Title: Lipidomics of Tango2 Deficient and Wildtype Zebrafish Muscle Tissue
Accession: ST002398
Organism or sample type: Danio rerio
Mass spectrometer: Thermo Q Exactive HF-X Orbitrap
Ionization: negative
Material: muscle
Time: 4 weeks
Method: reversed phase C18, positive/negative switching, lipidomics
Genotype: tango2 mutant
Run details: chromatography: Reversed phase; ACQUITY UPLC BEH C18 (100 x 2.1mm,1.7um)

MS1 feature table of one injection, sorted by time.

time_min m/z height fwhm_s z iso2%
2.59 367.2164 2.5e5 11 - -
2.59 526.3168 2.3e5 17 - -
2.61 218.9396 5.8e5 21 - -
2.61 397.3326 2.2e5 13 - -
2.64 255.8225 1.1e6 68 - -
2.64 436.0663 2.5e5 14 - -
2.64 256.9552 2.5e5 18 - -
2.64 415.0177 2.5e5 23 - -
2.64 311.2020 2.0e5 13 - -
2.66 823.0755 3.8e5 23 - -
2.66 261.8926 3.5e5 30 - -
2.66 220.8452 2.6e5 16 - -
2.66 420.9904 2.0e5 11 - -
2.69 440.9967 2.8e5 22 - -
2.71 862.6326 8.4e5 21 - -
2.71 626.1348 2.9e5 21 - -
2.71 861.6293 2.8e5 21 - -
2.71 436.0279 2.1e5 20 - -
2.73 502.1169 7.6e5 21 1 -
2.73 205.8396 4.9e5 38 - -
2.73 223.8394 3.3e5 50 - -
2.73 427.0903 3.2e5 20 - -
2.73 481.0093 3.1e5 52 - -
2.73 217.8655 2.8e5 36 - -
2.73 867.0841 2.7e5 11 - -
2.76 662.1115 2.8e5 21 - -
2.76 660.1141 2.5e5 11 - -
2.78 538.0937 2.6e5 18 - -
2.78 492.3110 2.6e5 21 - -
2.80 624.1373 4.9e5 13 - -
2.80 1075.0798 3.2e5 18 - -
2.80 341.0032 2.2e5 8 - -
2.83 337.2060 1.0e6 11 - -
2.83 614.3482 6.2e5 20 - -
2.83 554.3267 4.6e5 24 - -
2.83 626.0514 4.3e5 20 - -
2.83 552.3329 2.3e5 16 - -
2.83 367.2314 2.0e5 19 - -
2.85 735.2991 8.0e5 16 1 -
2.85 235.9260 2.9e5 155 - -
2.85 813.0738 2.6e5 9 - -
2.85 374.2452 2.3e5 15 - -
2.87 307.1951 6.1e5 10 - -
2.87 864.5189 3.7e5 15 - -
2.87 479.1201 3.0e5 18 - -
2.87 861.6122 2.6e5 14 - -
2.87 353.2157 2.1e5 11 - -
2.90 417.2113 4.3e5 30 - -
2.90 509.2898 2.9e5 20 - -
2.90 521.0220 2.7e5 47 - -
2.90 379.3225 2.6e5 28 - -
2.92 862.6074 1.2e6 22 - -
2.92 648.1141 3.4e5 7 - -
2.92 536.0972 2.7e5 15 - -
2.95 647.1183 3.0e5 18 - -
2.95 387.0247 2.7e5 88 - -
2.95 332.9970 2.2e5 11 - -
2.95 209.8337 2.2e5 8 - -
2.95 612.1374 1.9e5 7 - -
2.97 218.9445 1.2e6 25 - -
2.97 610.1382 9.9e5 23 - -
2.97 403.0905 5.8e5 18 - -
2.97 373.0102 2.0e5 11 - -
2.99 514.0940 4.2e5 15 - -
2.99 405.0876 3.4e5 17 - -
3.01 638.1211 7.7e5 15 1 -
3.01 526.2952 6.2e5 21 - -
3.01 502.2948 5.5e5 17 - -
3.01 645.1220 3.9e5 22 - -
3.01 794.0728 2.7e5 15 - -
3.01 326.1881 2.4e5 26 - -
3.01 346.9942 1.9e5 11 - -
3.04 512.0966 4.3e5 19 - -
3.04 460.1553 4.0e5 104 - -
3.04 486.1482 3.3e5 14 - -
3.04 501.0159 2.6e5 45 - -
3.06 646.1164 8.5e5 23 - -
3.06 381.2323 7.4e5 17 - -
3.06 206.9726 5.2e5 126 - -
3.08 457.2517 1.1e6 12 - -
3.08 863.6110 5.1e5 19 - -
3.10 644.1189 9.6e5 23 - -
3.10 395.3171 6.4e5 32 - -
3.10 660.2179 4.6e5 15 - -
3.10 397.3329 3.8e5 39 - -
3.10 862.5232 3.0e5 14 - -
3.10 439.3437 2.0e5 10 - -
3.13 255.2331 7.6e5 18 - -
3.13 283.1106 4.4e5 12 - -
3.13 218.9513 4.1e5 10 - -
3.13 391.0001 3.7e5 89 - -
3.13 628.2001 3.5e5 21 - -
3.13 648.1154 2.6e5 8 - -
3.13 531.3007 2.4e5 8 - -
3.15 453.3595 3.7e5 29 - -
3.15 379.3225 2.8e5 11 - -
3.15 226.9713 2.4e5 35 - -
3.17 481.3140 9.3e5 26 - -
3.17 425.2587 5.9e5 11 - -
3.17 489.2786 3.6e5 14 - -
3.17 353.2155 3.3e5 15 - -
3.17 920.1680 2.3e5 11 - -
3.17 223.8393 2.2e5 12 - -
3.20 437.3643 2.7e5 11 - -
3.20 699.2912 2.2e5 7 - -
3.22 396.3205 3.3e5 16 - -
3.22 332.9972 2.4e5 18 - -
3.24 218.9425 1.2e6 31 - -
3.24 862.5438 3.1e5 8 - -
3.24 469.2845 2.9e5 14 - -
3.26 1566.9742 3.7e5 37 - -
3.29 563.1157 3.0e5 15 - -
3.29 299.9193 2.1e5 8 - -
3.31 332.1133 3.5e5 14 - -
3.31 438.0410 3.4e5 14 - -
3.31 637.3089 2.6e5 8 - -
3.31 266.9867 1.9e5 10 - -
3.33 564.1095 7.0e5 19 - -
3.33 436.0440 3.7e5 14 - -
3.33 508.3318 3.1e5 20 - -
3.33 411.3487 2.4e5 23 - -
3.33 320.9965 2.1e5 8 - -
3.33 410.3365 2.0e5 27 - -
3.36 218.9477 6.0e5 12 - -
3.36 218.9377 5.5e5 11 - -
3.36 846.0821 3.7e5 134 - -
3.36 560.0427 3.1e5 79 - -
3.36 862.5248 2.7e5 16 - -
3.38 562.1128 9.8e5 19 - -
3.38 536.1647 5.4e5 16 - -
3.38 566.1075 3.6e5 15 - -
3.38 813.0735 3.1e5 25 - -
3.38 282.2522 2.7e5 22 - -
3.38 297.1532 2.5e5 23 - -
3.40 453.1067 8.2e5 10 - -
3.40 455.1035 4.8e5 15 - -
3.40 351.2212 4.1e5 15 - -
3.40 530.1305 3.9e5 18 - -
3.40 546.1941 3.7e5 15 - -
3.40 651.2878 3.5e5 23 - -
3.40 415.0178 2.6e5 25 - -
3.40 216.9889 2.4e5 59 - -
3.40 430.9943 2.1e5 11 - -
3.40 264.9907 1.9e5 22 - -
3.42 409.3331 8.5e5 18 - -
3.42 563.3628 3.3e5 21 - -
3.45 321.2110 1.1e6 11 - -
3.45 658.2949 2.6e5 11 - -
3.45 248.9960 2.6e5 18 - -
3.45 491.0492 2.1e5 15 - -
3.45 412.0126 2.1e5 12 - -
3.45 735.5865 1.8e5 8 - -
3.47 512.3638 1.1e6 21 - -
3.47 698.2892 7.5e5 22 1 -
3.47 353.3062 7.0e5 15 - -
3.47 609.0342 4.7e5 115 - -
3.47 395.0116 3.0e5 14 - -
3.47 440.9969 2.3e5 23 - -
3.47 326.1879 2.2e5 19 - -
3.47 441.3591 2.2e5 14 - -
3.47 427.3434 1.8e5 23 - -
3.49 281.2492 1.3e6 33 - -
3.49 507.3295 1.2e6 26 - -
3.49 863.5980 4.2e5 14 - -
3.49 287.2864 2.6e5 19 - -
3.51 1013.7330 8.5e5 8 1 -
3.51 1006.6893 6.4e5 11 - -
3.51 436.0274 2.5e5 27 - -
3.51 385.0096 1.9e5 8 - -
3.51 267.1441 1.8e5 22 - -
3.54 863.5146 1.1e6 12 - -
3.54 572.3854 8.5e5 23 - -
3.54 543.2979 4.1e5 17 - -
3.54 395.2477 3.7e5 15 - -
3.54 823.0740 3.5e5 10 - -
3.54 861.6024 2.8e5 21 - -
3.54 323.0124 2.4e5 12 - -
3.54 555.3497 2.1e5 10 - -
3.54 331.0001 1.8e5 10 - -
3.56 612.2022 3.7e5 15 - -
3.56 626.2674 3.1e5 17 - -
3.56 441.2532 2.9e5 82 - -
3.56 570.3162 2.2e5 8 - -
3.58 796.0856 2.2e5 10 - -
3.58 294.1829 1.9e5 26 - -
3.60 493.3917 2.0e5 8 - -
3.63 862.6081 1.3e6 16 - -
3.63 546.3215 9.7e5 18 - -
3.63 341.0034 2.5e5 57 - -
3.63 491.0493 2.1e5 17 - -
3.63 297.1533 1.7e5 7 - -
3.65 429.1062 6.5e5 11 - -
3.65 538.1123 6.1e5 10 - -
3.65 546.2822 3.3e5 19 - -
3.65 431.1044 3.3e5 19 - -
3.65 512.1648 3.2e5 18 - -
3.65 542.1071 2.3e5 10 - -
3.65 349.2750 2.2e5 13 - -
3.67 610.2050 8.5e5 19 - -
3.67 553.3271 6.9e5 15 - -
3.67 584.2565 5.3e5 11 1 -
3.67 540.1098 5.3e5 14 - -
3.67 993.6705 5.0e5 14 1 -
3.67 537.3533 4.3e5 17 - -
3.67 263.8895 1.6e5 10 - -
3.70 383.3174 5.3e5 15 - -
3.70 1075.0775 4.2e5 40 - -
3.70 527.3245 2.4e5 25 - -
3.72 472.0886 2.9e5 14 - -
3.75 228.9895 2.1e5 19 - -
3.75 246.9999 2.0e5 30 - -
3.77 863.6080 4.8e5 17 - -
3.77 466.0537 3.9e5 11 - -
3.77 1666.9682 2.6e5 14 - -
3.77 300.9912 2.0e5 19 - -
3.79 301.2175 7.2e5 23 - -
3.79 554.3477 4.8e5 27 - -
3.79 407.1031 3.5e5 16 - -
3.79 423.3489 2.5e5 16 - -
3.79 481.0099 2.4e5 29 - -
3.79 864.5592 2.1e5 14 - -
3.82 405.1060 5.6e5 13 - -
3.82 320.9964 3.1e5 34 - -
3.82 861.5974 2.5e5 10 - -
3.82 877.0871 2.4e5 18 - -
3.84 516.1095 5.4e5 10 - -
3.84 494.3263 5.4e5 18 - -
3.84 283.0001 1.8e5 29 - -
3.86 514.1124 5.0e5 17 - -
3.86 823.0755 3.1e5 40 - -
3.86 560.0418 2.5e5 22 - -
3.86 423.0077 2.2e5 14 - -
3.86 476.1395 2.1e5 10 - -
3.89 862.5848 8.8e5 13 1 -
3.89 332.9969 2.3e5 81 - -
3.91 461.0030 3.4e5 155 - -
3.91 521.0220 3.1e5 26 - -
3.91 501.0159 2.5e5 16 - -
3.91 248.9956 2.4e5 10 - -
3.91 332.1131 2.3e5 63 - -
3.91 813.0726 2.2e5 13 - -
3.91 225.7983 1.8e5 9 - -
3.91 344.9962 1.8e5 7 - -
3.94 862.5283 3.7e5 13 - -
3.96 863.5291 1.2e6 13 - -
3.96 266.9867 2.4e5 26 - -
3.96 1865.9461 1.9e5 11 - -
3.96 367.3219 1.9e5 23 - -
3.98 377.1429 5.8e5 17 - -
3.98 467.3748 4.3e5 31 - -
3.98 498.0709 4.2e5 17 - -
3.98 466.3308 3.5e5 13 - -
3.98 440.9967 2.9e5 53 - -
3.98 396.1168 2.6e5 17 - -
4.01 277.2176 5.5e5 17 - -
4.01 448.0882 4.7e5 17 - -
4.01 529.1543 4.6e5 20 - -
4.01 599.3222 4.2e5 17 - -
4.01 387.0242 2.6e5 20 - -
4.01 450.0848 2.5e5 13 - -
4.01 415.0174 2.3e5 51 - -
4.01 403.0905 2.3e5 11 - -
4.01 462.1407 2.0e5 8 - -
4.03 436.0636 3.8e5 17 - -
4.03 420.9906 2.1e5 37 - -
4.03 226.9712 1.7e5 13 - -
4.03 452.0245 1.5e5 10 - -
4.06 466.2948 7.7e5 19 - -
4.06 471.0242 2.6e5 26 - -
4.06 500.0682 2.5e5 17 - -
4.06 439.3793 2.5e5 16 - -
4.06 405.0158 2.3e5 61 - -
4.06 385.0094 2.0e5 23 - -
4.06 294.1823 1.6e5 11 - -
4.08 863.5047 8.0e5 17 1 -
4.08 218.9349 3.0e5 16 - -
4.10 521.0214 3.3e5 26 - -
4.10 789.4999 2.5e5 10 - -
4.10 864.5564 2.4e5 16 - -
4.10 504.1509 2.4e5 16 - -
4.13 630.0447 6.7e5 39 - -
4.13 421.3692 2.4e5 12 - -
4.13 793.0660 1.8e5 13 - -
4.15 862.6082 1.2e6 17 1 -
4.15 861.6086 3.0e5 7 - -
4.18 530.1483 8.5e5 19 1 -
4.18 564.1281 4.0e5 22 - -
4.18 566.1253 3.9e5 19 - -
4.18 301.6892 3.1e5 13 - -
4.18 735.5844 2.6e5 6 - -
4.18 365.0027 2.5e5 31 - -
4.18 457.1189 2.3e5 17 - -
4.20 455.1217 3.3e5 19 - -
4.20 220.8451 2.0e5 27 - -
4.22 218.9460 5.7e5 13 - -
4.22 203.8317 2.0e5 17 - -
4.25 374.2451 2.4e5 76 - -
4.25 271.2277 2.3e5 17 - -
4.30 492.0689 9.3e5 14 1 -
4.30 301.6745 3.7e5 26 - -
4.30 427.1582 2.4e5 10 - -
4.30 256.9548 2.3e5 13 - -
4.32 498.1034 4.4e5 15 - -
4.32 500.1008 3.2e5 14 - -
4.32 548.0864 2.5e5 7 - -
4.32 862.5457 2.3e5 9 - -
4.35 481.2024 3.4e5 7 - -
4.35 895.1351 2.1e5 22 - -
4.35 299.8660 2.1e5 17 - -
4.35 249.9781 1.8e5 26 - -
4.37 209.8335 2.1e5 36 - -
4.39 218.9417 1.1e6 76 - -
4.39 920.1663 2.3e5 29 - -
4.42 387.0243 2.9e5 47 - -
4.42 436.0276 2.6e5 47 - -
4.42 416.0739 2.5e5 33 - -
4.42 220.8450 2.4e5 27 - -
4.42 246.9995 2.0e5 11 - -
4.44 437.3637 5.2e5 32 - -
4.44 388.0434 5.2e5 17 - -
4.44 390.0404 4.8e5 16 - -
4.44 880.1445 4.7e5 16 - -
4.44 544.1763 3.1e5 17 - -
4.44 882.1418 3.0e5 23 - -
4.44 341.0030 2.5e5 37 - -
4.47 819.0802 4.0e5 38 - -
4.47 539.0318 1.9e5 16 - -
4.49 542.1799 5.2e5 19 - -
4.49 223.8391 3.5e5 51 - -
4.49 1075.0760 3.2e5 14 - -
4.49 861.0558 2.6e5 33 - -
4.49 218.9499 2.4e5 6 - -
4.49 455.3743 2.1e5 11 - -
4.49 496.1030 2.1e5 13 - -
4.49 491.0481 1.9e5 20 - -
4.51 263.8893 2.7e5 50 - -
4.51 228.9690 2.6e5 43 - -
4.54 863.5256 1.2e6 17 1 -
4.54 218.9338 5.1e5 14 - -
4.54 794.0736 3.2e5 101 - -
4.54 321.2104 3.0e5 72 - -
4.54 405.0155 2.4e5 60 - -
4.54 867.0835 2.4e5 21 - -
4.54 878.0804 2.4e5 11 - -
4.54 612.0392 2.0e5 10 - -
4.54 226.9710 1.9e5 17 - -
4.56 458.1294 2.7e5 14 - -
4.56 381.2318 2.6e5 50 - -
4.56 228.9895 2.6e5 28 - -
4.56 680.0288 2.3e5 13 - -
4.56 439.3794 1.8e5 14 - -
4.58 301.6889 3.9e5 34 - -
4.58 418.0534 2.6e5 11 - -
4.58 481.0089 2.6e5 27 - -
4.58 299.8660 2.4e5 9 - -
4.61 414.0593 7.4e5 17 - -
4.61 416.0566 6.1e5 17 - -
4.61 562.1954 2.6e5 11 - -
4.61 216.9886 2.4e5 20 - -
4.61 861.5938 2.4e5 11 - -
4.63 473.3061 5.0e5 9 - -
4.63 266.9863 2.4e5 27 - -
4.66 303.2327 5.2e5 14 - -
4.66 746.6156 2.4e5 14 - -
4.68 464.0754 1.2e6 16 1 107
4.68 468.0689 4.0e5 20 - -
4.68 451.0184 3.1e5 96 - -
4.68 217.8653 2.8e5 46 - -
4.68 248.9956 2.5e5 9 - -
4.68 201.8345 1.8e5 10 - -
4.70 864.5439 3.6e5 13 - -
4.70 492.0890 2.9e5 10 - -
4.70 560.0421 2.5e5 23 - -
4.73 492.1093 8.0e5 27 - -
4.73 490.1121 4.5e5 20 - -
4.73 431.0122 2.9e5 110 - -
4.73 610.2060 2.6e5 16 - -
4.73 862.5393 2.4e5 10 - -
4.73 536.2131 2.2e5 11 - -
4.73 385.0088 2.0e5 27 - -
4.75 791.5163 9.5e5 10 - -
4.75 863.6134 5.0e5 30 - -
4.75 420.9898 2.2e5 23 - -
4.75 226.9711 1.6e5 7 - -
4.80 451.3799 8.8e5 23 1 -
4.80 813.0726 2.7e5 38 - -
4.80 441.2529 2.5e5 23 - -
4.80 415.0174 2.0e5 13 - -
4.80 324.9903 1.9e5 25 - -
4.82 1666.9661 2.9e5 56 - -
4.82 296.9968 2.3e5 20 - -
4.82 361.0091 2.2e5 70 - -
4.84 201.8347 1.7e5 7 - -
4.87 862.6089 1.2e6 23 - -
4.87 204.9891 1.6e5 9 - -
4.89 395.3537 8.2e5 14 - -
4.89 863.5565 6.4e5 13 - -
4.89 683.0470 4.6e5 85 - -
4.89 1566.9704 3.7e5 37 - -
4.91 201.8018 6.7e5 40 - -
